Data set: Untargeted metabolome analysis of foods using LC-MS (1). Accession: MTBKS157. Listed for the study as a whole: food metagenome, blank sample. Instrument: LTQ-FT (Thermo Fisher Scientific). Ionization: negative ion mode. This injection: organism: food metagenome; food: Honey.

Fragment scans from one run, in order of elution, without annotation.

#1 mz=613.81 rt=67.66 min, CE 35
511.46(100.00)|345.35(81.93)|596.14(76.42)|567.32(43.60)|407.14(41.53)|462.50(40.72)|414.22(38.94)|533.06(36.94)|595.03(29.42)|545.13(27.08)|507.18(25.05)|343.92(24.32)|577.70(23.25)|466.71(22.84)|537.22(20.24)|179.05(19.96)|471.61(17.63)|549.58(15.88)|520.18(15.41)|237.06(15.00)|444.19(14.56)|451.22(12.76)|569.65(12.13)|515.32(11.52)|568.05(11.49)|224.05(10.61)|341.08(8.07)

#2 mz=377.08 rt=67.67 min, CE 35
341.15(100.00)|178.91(83.06)|359.38(70.90)|161.03(70.70)|262.94(37.82)|331.21(26.66)|333.31(25.44)|113.01(23.29)|215.24(21.56)|197.12(15.48)|295.38(15.48)|221.13(14.84)|287.04(12.09)|305.01(11.85)|227.24(11.82)|357.61(11.00)|285.09(10.25)|315.19(9.99)|309.04(8.84)|358.29(8.58)|188.27(8.32)|310.77(8.08)|279.27(7.84)|319.09(7.34)|289.09(6.96)|282.96(6.73)|274.95(6.58)|251.11(6.06)|345.10(5.93)|224.39(5.87)|281.06(5.24)|268.03(5.18)|201.36(5.12)|356.18(5.04)|323.20(4.83)|258.99(4.83)

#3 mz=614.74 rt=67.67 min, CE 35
494.29(100.00)|569.40(96.92)|517.29(94.04)|596.37(77.44)|597.54(76.71)|524.43(69.63)|491.43(47.88)|571.27(42.48)|567.28(39.16)|586.18(38.18)|533.46(35.16)|439.26(33.45)|494.98(32.89)|442.69(30.52)|550.03(30.49)|369.37(28.42)|493.39(24.56)|383.98(23.27)|578.16(23.17)|373.38(22.64)|594.39(19.89)|429.50(19.41)|391.12(18.43)|339.96(16.92)|267.16(15.64)|543.06(14.64)|570.58(14.61)|559.21(14.59)|253.18(13.65)|453.31(13.16)|503.42(12.68)|194.97(12.67)|470.41(12.67)|409.26(11.18)|275.09(7.87)|290.04(7.85)

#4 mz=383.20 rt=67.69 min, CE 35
321.27(100.00)|339.30(46.14)|295.35(10.12)|311.30(5.95)|277.35(2.47)

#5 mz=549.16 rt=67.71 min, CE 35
503.23(100.00)|532.30(11.66)|489.43(9.44)|442.34(7.81)|505.46(7.78)|522.23(7.61)|504.72(6.93)|529.75(5.73)|361.35(5.49)|419.01(4.54)|530.96(4.05)|473.23(3.30)|365.43(3.26)|476.57(2.99)|317.32(2.67)|159.04(2.53)|457.35(2.46)|436.29(2.44)|429.18(2.10)|477.35(2.01)|191.89(1.96)|392.35(1.88)|406.78(1.88)|475.85(1.74)|548.81(1.42)|310.93(1.26)|520.71(1.16)

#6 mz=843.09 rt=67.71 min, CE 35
825.37(100.00)|745.43(89.60)|392.23(78.37)|794.69(74.46)|781.14(70.21)|319.20(57.71)|823.74(49.85)|799.47(48.07)|723.55(40.48)|824.42(38.72)|684.44(36.96)|718.14(33.54)|751.95(18.21)|779.25(17.70)|339.29(15.44)

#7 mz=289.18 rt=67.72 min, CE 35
271.21(100.00)|273.19(2.12)|245.12(1.67)

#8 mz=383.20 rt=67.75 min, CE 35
321.22(100.00)|339.33(43.65)|295.27(8.94)|311.30(5.64)|277.26(3.44)|365.26(1.54)|323.13(1.16)

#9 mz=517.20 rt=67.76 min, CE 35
471.48(100.00)|429.03(78.32)|453.28(59.08)|499.23(24.11)|411.31(21.06)|470.79(13.65)|337.20(12.47)|454.44(12.28)|455.37(10.13)|457.63(8.28)|487.34(7.57)|353.36(6.24)|157.01(6.05)|158.95(5.86)|419.79(5.50)|299.26(5.22)|386.77(4.96)|436.82(4.06)|489.31(3.87)|462.95(3.84)|437.44(3.20)|500.17(3.02)|468.37(3.02)|472.72(2.62)|250.96(2.60)|213.05(2.09)|458.50(1.86)|332.97(1.81)|245.05(1.63)|387.47(1.63)|345.21(1.56)|481.71(1.51)|473.43(1.28)

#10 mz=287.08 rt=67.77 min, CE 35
269.14(100.00)|243.11(90.09)|124.98(71.44)|143.07(27.34)|179.00(23.93)|161.04(17.31)|112.93(14.76)|213.10(11.72)|108.98(10.08)|229.03(10.00)|208.81(9.26)|241.26(8.97)|150.88(8.81)|251.35(8.39)|110.90(7.15)|271.84(6.88)|221.22(6.76)|227.21(6.76)|270.27(6.71)|167.08(6.68)|197.00(6.34)|267.10(6.31)|207.12(5.41)|195.23(5.41)|245.10(5.23)|131.14(5.18)|100.90(5.07)|191.01(5.01)|96.98(4.85)|258.82(4.53)|183.17(4.04)|169.18(3.81)|224.43(3.50)|257.02(3.16)|152.97(3.05)|171.30(2.89)

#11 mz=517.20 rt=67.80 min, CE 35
471.35(100.00)|429.08(98.88)|453.30(50.15)|333.26(9.47)|498.67(9.17)|499.29(8.94)|455.41(8.33)|481.24(7.17)|454.53(5.76)|473.52(5.24)|365.06(4.80)|337.11(3.48)|461.40(3.13)|468.23(3.02)|427.35(2.93)|449.08(2.86)|393.33(2.64)|443.45(2.49)|335.29(2.07)|371.39(2.05)|355.11(2.01)|451.09(1.86)|322.21(1.76)|479.02(1.71)|425.30(1.47)|281.20(1.39)|357.48(1.37)|436.64(1.23)|434.02(1.09)|404.89(1.02)

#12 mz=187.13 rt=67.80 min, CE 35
58.85(100.00)|169.05(7.40)|141.03(6.65)|142.93(6.40)|125.09(4.02)|171.04(2.20)|131.21(1.01)

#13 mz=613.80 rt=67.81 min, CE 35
595.73(100.00)|596.36(72.71)|570.23(71.97)|577.18(68.95)|493.48(68.85)|469.07(53.32)|238.16(51.86)|495.72(50.24)|509.33(47.49)|445.39(43.75)|593.47(38.28)|478.41(34.69)|287.22(33.96)|517.24(32.62)|253.31(28.44)|498.50(27.39)|370.98(26.49)|383.26(25.78)|233.18(22.57)|443.91(21.68)|569.21(21.13)|571.42(17.21)|288.77(16.63)|334.31(16.09)|546.05(14.39)|523.99(13.94)|525.50(13.84)|544.99(13.49)|514.23(9.22)

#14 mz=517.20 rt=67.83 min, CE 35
471.24(100.00)|429.02(94.43)|453.34(71.19)|473.54(8.47)|299.30(7.86)|498.42(7.15)|411.43(5.36)|442.58(4.44)|455.35(4.29)|437.31(3.63)|454.51(3.48)|457.28(3.40)|333.23(3.01)|287.38(2.88)|387.51(2.87)|499.25(2.87)|315.34(2.74)|374.84(2.47)|337.32(2.46)|298.52(2.42)|371.10(2.29)|410.67(2.22)|463.91(2.08)|241.13(2.03)|429.69(1.91)|494.98(1.52)|468.71(1.47)|421.10(1.35)|403.31(1.25)|490.39(1.16)|451.29(1.08)|441.31(1.07)|382.55(1.05)|162.78(1.05)|326.39(1.01)|355.09(1.00)

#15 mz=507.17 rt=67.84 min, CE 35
489.53(100.00)|487.83(91.85)|465.53(66.85)|447.03(44.82)|462.32(41.70)|257.31(39.99)|463.22(39.40)|304.26(39.21)|324.94(37.35)|315.23(35.94)|461.37(33.28)|215.07(31.98)|492.41(31.91)|400.40(31.74)|369.97(25.88)|440.94(23.67)|433.22(23.30)|327.41(22.86)|263.73(21.35)|319.26(20.75)|299.14(19.63)|464.26(19.01)|389.14(18.98)|476.98(17.26)|310.86(15.86)|432.36(15.83)|439.21(15.53)|401.37(14.97)|471.08(14.69)|497.45(13.29)|341.33(12.81)|472.03(9.54)|353.33(9.50)|331.24(8.64)|366.31(7.83)|355.78(7.79)

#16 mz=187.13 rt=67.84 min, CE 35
58.91(100.00)|169.06(5.91)|124.99(4.53)|142.96(3.91)|141.07(3.70)|171.14(1.48)|126.90(1.40)

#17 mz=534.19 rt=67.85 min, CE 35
444.10(100.00)|476.05(80.66)|489.15(77.59)|490.27(66.65)|502.52(49.83)|517.18(45.75)|422.35(28.66)|285.94(27.69)|363.16(25.85)|473.24(25.44)|471.59(23.78)|516.40(20.02)|488.17(18.75)|430.08(17.22)|499.36(15.67)|346.05(15.12)|156.16(13.76)|525.14(13.33)|223.98(13.31)|283.17(13.00)|354.31(12.07)|359.00(10.44)|498.35(8.62)|248.24(8.58)|417.37(7.82)

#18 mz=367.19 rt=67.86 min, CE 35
277.18(100.00)|349.24(82.67)|187.17(77.83)|323.23(43.95)|179.04(38.45)|321.15(32.23)|205.02(29.47)|307.10(24.62)|330.98(14.69)|273.13(13.68)|169.05(11.58)|190.99(11.31)|287.26(10.82)|247.21(7.95)|337.02(7.35)|145.07(5.44)|324.94(5.41)|227.09(5.15)|301.22(5.07)|295.12(4.98)|283.23(4.22)|255.25(4.12)|157.13(4.04)|305.17(3.99)|351.18(3.84)|118.89(3.75)|311.20(3.37)|333.39(3.28)|140.94(3.14)|302.77(3.07)|170.91(3.01)|219.18(2.82)|112.99(2.26)|239.03(2.22)|252.96(2.18)|347.38(1.96)

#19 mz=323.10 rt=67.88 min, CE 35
160.89(100.00)|233.09(80.96)|305.17(54.20)|112.93(36.23)|100.91(25.85)|178.92(22.58)|142.93(20.69)|221.04(19.23)|235.11(18.15)|203.02(10.66)|279.24(8.51)|155.07(7.45)|118.95(7.03)|124.89(6.77)|167.00(6.49)|130.95(6.29)|277.20(6.29)|263.12(4.68)|215.11(3.98)|245.14(3.82)|275.05(3.29)|293.00(2.91)|197.15(2.85)|250.96(2.47)|185.06(2.33)|177.11(2.30)|175.04(1.70)|278.16(1.67)|247.06(1.55)|291.14(1.48)|249.09(1.40)|149.00(1.36)|175.86(1.29)|144.87(1.20)|196.10(1.18)|259.21(1.16)

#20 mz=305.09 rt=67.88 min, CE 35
286.25(100.00)|287.20(50.00)|142.97(44.95)|214.88(26.81)|160.95(24.43)|112.88(16.39)|178.80(15.70)|261.17(14.60)|197.01(12.46)|245.05(11.25)|251.26(10.53)|269.19(10.25)|118.98(9.98)|184.86(9.61)|231.09(9.33)|124.96(8.98)|155.13(8.50)|127.04(8.31)|275.11(8.26)|167.12(7.75)|100.88(7.59)|242.89(7.23)|96.98(6.51)|170.94(6.48)|259.13(6.32)|169.15(6.29)|221.16(5.94)|277.18(4.91)|288.19(4.47)|98.83(4.36)|226.99(4.32)|147.04(4.04)|183.10(3.85)|174.93(3.77)|229.12(3.75)|136.97(3.49)

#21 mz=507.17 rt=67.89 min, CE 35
471.20(100.00)|489.27(65.43)|464.06(52.88)|462.51(45.97)|327.16(40.33)|450.10(32.08)|487.30(27.49)|410.12(25.61)|463.36(23.71)|437.40(23.52)|307.10(21.72)|461.25(21.15)|365.77(18.19)|478.19(15.61)|337.04(15.55)|345.52(14.15)|344.36(14.11)|336.32(13.22)|359.37(12.63)|363.45(12.44)|214.98(10.94)|488.47(10.94)|447.13(10.11)|250.98(9.95)|436.29(9.62)|353.42(8.96)|295.44(8.46)|429.35(7.97)|454.60(7.97)|326.07(7.46)|460.30(6.96)|469.33(6.77)|412.35(6.47)|448.99(6.47)|193.07(6.46)|369.41(5.47)

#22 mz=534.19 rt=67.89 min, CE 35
515.44(100.00)|488.47(99.51)|471.58(99.12)|437.17(97.27)|353.12(86.04)|517.42(78.91)|435.50(75.49)|407.13(69.09)|444.31(61.04)|516.36(56.84)|472.47(53.66)|420.72(46.83)|462.20(41.14)|480.14(41.11)|355.44(38.33)|333.02(36.89)|354.23(36.84)|487.41(36.35)|402.25(33.30)|414.02(32.23)|490.47(32.18)|417.48(27.98)|327.31(25.81)|511.01(25.20)|215.29(18.15)|372.23(17.40)|359.40(17.19)|485.37(13.96)|309.50(12.59)

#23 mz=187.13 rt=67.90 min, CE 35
58.93(100.00)|142.80(5.02)|141.10(4.94)|169.10(3.36)|124.93(2.84)|127.08(2.24)|159.00(1.83)

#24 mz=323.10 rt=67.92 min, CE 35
160.92(100.00)|233.08(88.53)|305.09(48.61)|112.99(30.64)|143.02(28.08)|221.08(19.97)|178.90(17.75)|100.95(17.37)|203.04(11.92)|235.07(8.13)|125.03(7.15)|274.87(6.17)|293.19(5.10)|166.98(4.96)|130.97(4.71)|262.86(4.45)|119.00(4.30)|279.21(4.30)|159.00(4.08)|155.03(3.99)|287.15(3.76)|197.12(3.37)|245.01(3.15)|128.86(2.78)|276.90(2.21)|278.20(2.20)|215.13(2.19)|261.30(1.99)|137.07(1.96)|110.95(1.85)|145.03(1.80)|291.04(1.77)|173.00(1.68)|148.95(1.62)|250.56(1.50)|251.27(1.49)

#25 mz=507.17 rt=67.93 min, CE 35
489.16(100.00)|411.22(50.34)|461.13(50.15)|329.06(34.18)|492.36(27.49)|459.69(15.76)|439.07(15.62)|464.13(15.01)|426.54(14.81)|463.02(13.75)|398.11(11.46)|397.13(10.89)|326.93(10.61)|451.29(9.85)|220.95(9.28)|260.07(8.09)|447.08(7.78)|203.21(7.14)|490.33(6.43)|220.07(6.18)|480.31(6.13)|415.32(5.66)|179.11(5.23)|437.48(4.89)|400.64(4.51)|479.30(4.36)|419.68(4.21)|401.31(4.11)|482.08(3.33)|241.37(3.08)|453.23(3.08)|308.92(2.82)|355.44(2.82)|380.27(2.57)|319.16(2.56)|435.59(2.32)

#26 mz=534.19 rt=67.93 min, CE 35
516.18(100.00)|487.58(80.62)|414.28(54.93)|515.29(49.98)|443.27(46.85)|259.47(37.50)|242.92(34.99)|472.18(34.79)|513.18(30.74)|434.21(28.81)|309.48(28.52)|429.97(24.63)|202.80(24.40)|489.86(22.72)|518.88(21.81)|277.32(21.63)|354.16(20.51)|267.05(19.46)|490.54(18.62)|321.07(14.99)|324.12(14.37)|329.12(13.57)|157.08(9.59)|357.09(8.80)

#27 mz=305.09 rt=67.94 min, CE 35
286.22(100.00)|287.24(92.97)|143.03(53.52)|113.00(26.15)|126.95(24.96)|124.96(22.72)|251.22(19.59)|161.10(19.26)|167.12(16.00)|261.12(15.01)|215.05(14.20)|101.01(13.73)|199.13(13.71)|178.87(12.08)|245.14(10.97)|171.10(9.44)|197.21(9.14)|259.12(8.92)|257.04(8.83)|187.15(7.70)|163.17(7.53)|118.89(6.79)|208.95(6.55)|217.14(6.04)|277.19(5.51)|151.14(5.14)|97.03(5.06)|174.97(4.55)|230.99(4.47)|185.12(4.16)|239.08(4.15)|282.09(4.15)|137.05(3.94)|242.18(3.70)|159.06(3.67)|141.12(3.19)

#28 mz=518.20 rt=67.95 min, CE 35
472.27(100.00)|454.26(75.10)|430.20(71.09)|412.35(14.99)|453.60(12.51)|334.31(8.73)|500.14(7.48)|500.98(7.46)|266.20(6.46)|437.65(5.20)|362.07(5.09)|428.99(3.62)|475.59(3.48)|306.56(3.47)|455.37(3.30)|393.06(2.93)|501.92(2.91)|499.24(2.81)|474.16(2.42)|394.23(2.27)|380.44(2.01)|471.32(1.95)|441.38(1.79)|395.61(1.71)|298.91(1.52)|246.25(1.49)|389.97(1.33)|236.00(1.21)|386.30(1.17)

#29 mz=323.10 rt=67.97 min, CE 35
160.93(100.00)|233.05(79.15)|305.07(50.05)|112.94(26.37)|143.01(23.11)|221.06(18.90)|275.06(16.26)|100.97(16.08)|203.16(15.16)|235.16(14.32)|179.00(14.04)|125.05(8.27)|263.12(6.50)|119.01(5.41)|130.96(4.66)|277.07(4.17)|293.13(4.12)|232.41(3.85)|279.25(3.35)|172.82(3.23)|159.09(3.19)|215.01(3.04)|261.22(3.00)|250.88(2.96)|278.49(2.80)|197.12(2.58)|167.10(2.49)|184.99(2.43)|180.88(2.37)|155.00(1.92)|286.88(1.75)|163.12(1.65)|126.97(1.53)|96.84(1.41)|138.98(1.33)|244.97(1.28)

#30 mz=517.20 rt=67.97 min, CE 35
472.28(100.00)|454.39(62.55)|430.27(51.71)|471.24(19.38)|429.60(12.08)|392.53(9.83)|473.82(9.40)|394.24(9.24)|500.17(7.95)|411.04(6.68)|412.27(6.62)|452.96(5.55)|499.19(5.18)|490.20(4.76)|482.56(4.69)|428.54(4.18)|333.39(4.03)|300.22(2.67)|363.06(2.19)|503.19(2.02)|474.51(1.94)|441.48(1.85)|384.52(1.83)|432.21(1.79)|372.02(1.76)|500.81(1.76)|459.18(1.41)|322.36(1.36)|450.04(1.22)|447.25(1.17)

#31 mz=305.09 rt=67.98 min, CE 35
286.19(100.00)|287.19(73.88)|143.00(40.75)|126.99(26.51)|160.99(20.43)|215.02(18.29)|100.90(18.03)|125.02(15.48)|113.04(14.43)|261.33(10.61)|159.16(10.42)|197.03(9.13)|284.87(8.38)|245.05(7.79)|139.09(6.54)|99.08(6.41)|111.02(6.40)|97.00(6.03)|275.11(5.96)|259.06(5.85)|233.10(5.76)|136.96(5.33)|243.43(5.28)|179.14(5.16)|131.06(4.99)|263.23(4.78)|209.11(4.63)|269.02(4.61)|167.14(4.55)|259.97(4.53)|118.87(4.50)|247.21(4.34)|154.80(4.24)|226.86(4.23)|182.98(4.01)|135.22(3.52)

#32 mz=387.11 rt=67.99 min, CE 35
341.09(100.00)|369.48(22.63)|351.20(20.56)|325.36(15.87)|368.81(15.30)|343.21(10.82)|307.38(10.67)|367.56(8.80)|371.24(8.00)|255.08(5.83)|322.99(4.22)|161.19(4.03)|273.11(3.30)|242.95(3.25)|354.30(2.71)|318.76(2.43)|373.27(2.38)|359.29(2.09)|300.16(2.07)|333.40(1.94)|226.95(1.90)|357.23(1.88)|192.24(1.72)|313.30(1.53)|309.26(1.46)|316.33(1.45)|296.17(1.37)|209.31(1.32)|169.14(1.24)|187.49(1.23)|221.14(1.19)|303.29(1.18)|181.01(1.17)|174.91(1.15)|154.14(1.08)|339.29(1.05)

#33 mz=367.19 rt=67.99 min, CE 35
277.09(100.00)|349.34(93.65)|187.04(66.75)|321.03(30.64)|204.98(30.30)|323.17(27.69)|179.06(21.89)|307.22(20.70)|247.02(19.20)|169.10(15.43)|305.37(12.30)|287.27(9.48)|332.78(7.33)|191.04(7.28)|338.86(6.59)|337.02(5.40)|273.30(5.25)|347.09(4.74)|197.22(4.49)|320.24(4.29)|201.09(4.03)|257.10(3.61)|322.09(3.58)|112.90(3.56)|125.01(3.52)|266.23(3.41)|255.36(3.26)|353.21(3.21)|158.92(3.17)|330.99(3.10)|239.21(2.95)|318.98(2.68)|325.37(2.68)|345.25(2.61)|297.33(2.60)|333.45(2.42)

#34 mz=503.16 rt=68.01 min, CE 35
323.24(100.00)|485.02(57.52)|178.99(42.09)|341.24(42.09)|457.26(29.03)|160.97(28.44)|459.47(24.80)|413.38(24.07)|221.17(20.41)|441.46(17.76)|442.99(17.42)|467.22(17.04)|262.86(16.98)|299.18(13.62)|399.45(12.83)|389.91(10.42)|435.35(10.39)|455.50(10.12)|458.70(9.75)|410.34(9.63)|281.21(9.09)|325.11(8.93)|383.39(8.90)|307.26(8.23)|329.43(7.62)|475.37(7.58)|389.29(7.56)|432.35(7.39)|411.27(6.99)|487.11(6.57)|471.83(6.03)|481.19(5.35)|359.52(5.26)|279.84(4.99)|398.09(4.95)|311.42(4.54)

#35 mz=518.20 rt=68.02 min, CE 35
430.15(100.00)|472.28(85.69)|454.41(46.85)|429.36(24.01)|453.71(17.69)|412.13(16.97)|501.69(11.35)|471.15(10.47)|481.98(9.58)|500.26(9.09)|455.73(8.72)|474.50(6.16)|458.16(5.52)|448.17(4.82)|300.30(4.10)|334.09(3.86)|390.06(3.64)|343.58(3.45)|486.40(3.22)|508.41(3.02)|348.30(2.55)|187.16(2.49)|499.23(2.30)|428.11(2.18)|513.97(2.13)|299.29(2.07)|265.25(2.01)|480.48(1.91)|355.19(1.79)|372.26(1.60)|394.53(1.59)|444.49(1.35)|287.50(1.01)

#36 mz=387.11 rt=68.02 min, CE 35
341.11(100.00)|369.38(42.26)|368.65(17.77)|307.34(16.56)|343.22(9.05)|351.27(8.99)|325.34(7.62)|342.31(6.76)|322.88(6.42)|327.18(4.49)|334.40(4.07)|313.27(3.45)|373.12(3.11)|372.02(2.74)|305.29(2.71)|311.18(2.69)|271.21(2.21)|350.20(2.10)|339.25(2.01)|262.54(1.88)|195.18(1.79)|293.37(1.79)|344.37(1.72)|269.05(1.72)|233.42(1.68)|309.29(1.58)|314.32(1.37)|257.92(1.33)|358.58(1.28)|298.32(1.25)|263.21(1.25)|161.02(1.18)|319.08(1.13)|213.36(1.11)|267.13(1.11)|156.94(1.07)

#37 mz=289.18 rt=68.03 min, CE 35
271.27(100.00)|245.16(2.27)|273.20(2.00)

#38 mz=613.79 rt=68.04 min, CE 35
570.31(100.00)|604.94(79.88)|568.86(78.81)|596.65(37.92)|527.39(31.42)|555.30(28.00)|542.92(27.39)|259.70(25.24)|603.91(24.67)|553.20(24.18)|485.91(21.72)|353.39(19.86)|576.80(17.22)|332.64(16.25)|429.45(14.00)|349.19(11.76)|485.24(11.64)|329.30(10.86)|529.39(9.23)|532.23(8.29)|271.15(8.14)|392.01(7.31)|545.45(6.75)|581.41(6.36)|481.71(6.07)|265.05(6.05)|426.28(5.73)|443.45(5.06)|569.47(5.04)|595.70(4.04)|304.19(4.03)|565.49(2.48)

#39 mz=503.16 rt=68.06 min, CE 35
323.08(100.00)|459.24(52.05)|457.19(44.80)|485.47(36.30)|161.01(35.69)|484.48(29.22)|221.16(26.42)|475.66(22.35)|340.50(20.74)|281.14(18.80)|458.29(14.69)|179.09(13.96)|411.42(13.21)|178.17(13.10)|401.14(12.28)|367.39(11.63)|441.58(11.56)|467.26(11.29)|341.32(10.30)|345.10(9.97)|407.48(9.94)|365.52(9.10)|447.85(7.97)|472.62(7.70)|426.37(7.43)|245.28(7.30)|488.37(7.07)|306.97(7.07)|406.75(6.25)|262.44(5.89)|343.48(5.73)|413.81(5.57)|459.89(5.24)|409.53(5.18)|385.23(5.02)|336.96(4.44)

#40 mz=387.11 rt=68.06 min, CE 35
341.10(100.00)|369.39(31.10)|368.73(11.79)|351.42(9.66)|307.29(8.45)|340.44(8.03)|325.41(7.59)|161.03(7.10)|359.30(4.69)|342.41(3.56)|330.11(3.06)|215.10(3.02)|343.25(2.78)|370.91(2.69)|327.42(2.58)|324.24(2.55)|262.79(2.46)|309.25(2.40)|179.16(1.90)|311.18(1.85)|337.28(1.79)|287.42(1.64)|332.85(1.60)|315.57(1.54)|221.21(1.46)|271.23(1.37)|211.08(1.32)|269.33(1.32)|217.32(1.03)|314.53(1.02)|316.33(1.02)
